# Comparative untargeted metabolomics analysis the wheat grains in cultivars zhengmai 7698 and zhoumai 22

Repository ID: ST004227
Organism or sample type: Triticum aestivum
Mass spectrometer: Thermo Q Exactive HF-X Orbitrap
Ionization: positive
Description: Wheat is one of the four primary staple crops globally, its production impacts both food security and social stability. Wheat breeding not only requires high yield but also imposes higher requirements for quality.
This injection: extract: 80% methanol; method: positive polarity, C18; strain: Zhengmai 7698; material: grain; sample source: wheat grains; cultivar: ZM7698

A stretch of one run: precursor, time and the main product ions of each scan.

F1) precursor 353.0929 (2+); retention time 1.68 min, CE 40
peak_list <- data.frame(mz = c(57.0343, 85.0290, 170.9962, 182.0336, 191.0388, 219.0180, 263.0601, 272.0652, 272.5672, 353.0917),
  relInt = c(13, 16, 14, 38, 37, 13, 32, 100, 19, 88))

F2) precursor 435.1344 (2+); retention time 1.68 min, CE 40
peak_list <- data.frame(mz = c(85.0289, 97.0289, 127.0394, 145.0497, 213.4726, 213.4985, 245.0507, 264.0767, 264.5775, 273.0845),
  relInt = c(41, 22, 36, 19, 21, 47, 53, 100, 30, 19))

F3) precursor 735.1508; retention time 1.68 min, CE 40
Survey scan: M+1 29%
peak_list <- data.frame(mz = c(201.0078, 219.0172, 261.0255, 272.2195, 300.9042, 300.9688, 423.0795, 710.4708),
  relInt = c(30, 25, 38, 29, 23, 100, 49, 39))

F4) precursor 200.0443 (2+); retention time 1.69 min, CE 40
peak_list <- data.frame(mz = c(85.0289, 96.0527, 98.9757, 110.9757, 124.0478, 140.0468, 141.0501, 156.0739, 170.9963, 216.4486),
  relInt = c(17, 15, 18, 13, 16, 25, 100, 29, 17, 12))

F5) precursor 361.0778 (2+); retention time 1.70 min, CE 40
peak_list <- data.frame(mz = c(69.0343, 85.0290, 97.0291, 127.0392, 145.0496, 191.0390, 200.0441, 272.0652, 277.0001, 281.0715),
  relInt = c(31, 100, 33, 72, 56, 41, 28, 46, 36, 97))

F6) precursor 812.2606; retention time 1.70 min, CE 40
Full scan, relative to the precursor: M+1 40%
peak_list <- data.frame(mz = c(102.8649, 136.9399, 184.0728, 253.2311, 300.9642, 714.3367),
  relInt = c(34, 38, 33, 37, 100, 39))

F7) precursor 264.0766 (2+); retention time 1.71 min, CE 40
peak_list <- data.frame(mz = c(85.0288, 97.0288, 118.0864, 122.0713, 127.0389, 144.0476, 174.0449, 183.0503, 185.0295, 245.0504),
  relInt = c(17, 11, 15, 100, 15, 26, 15, 18, 11, 31))

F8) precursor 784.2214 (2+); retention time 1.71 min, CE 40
peak_list <- data.frame(mz = c(112.2582, 125.0003, 184.0736, 213.7584, 213.7796, 253.7584, 256.5087, 300.9693, 728.3179),
  relInt = c(5, 17, 100, 6, 91, 5, 5, 25, 6))

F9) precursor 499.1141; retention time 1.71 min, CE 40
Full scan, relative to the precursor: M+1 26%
peak_list <- data.frame(mz = c(127.0239, 143.0190, 155.0197, 167.0197, 185.0302, 213.7677, 213.8064, 217.0200, 245.0506, 337.0604),
  relInt = c(26, 28, 32, 29, 43, 100, 28, 40, 76, 35))

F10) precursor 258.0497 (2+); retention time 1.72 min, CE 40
peak_list <- data.frame(mz = c(85.0289, 86.0969, 97.0288, 104.1073, 124.9999, 129.1023, 177.0233, 184.0736, 214.1969, 232.9968),
  relInt = c(12, 11, 7, 100, 19, 8, 9, 13, 12, 8))

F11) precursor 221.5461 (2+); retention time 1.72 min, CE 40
peak_list <- data.frame(mz = c(58.0658, 72.9378, 74.0607, 104.1073, 116.9635, 134.9742, 148.0757, 160.0755, 206.9585, 217.2519),
  relInt = c(100, 5, 4, 19, 9, 4, 5, 6, 3, 4))

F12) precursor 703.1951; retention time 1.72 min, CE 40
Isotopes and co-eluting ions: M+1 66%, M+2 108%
peak_list <- data.frame(mz = c(62.4835, 221.5674, 221.5885, 300.9644),
  relInt = c(22, 53, 46, 100))
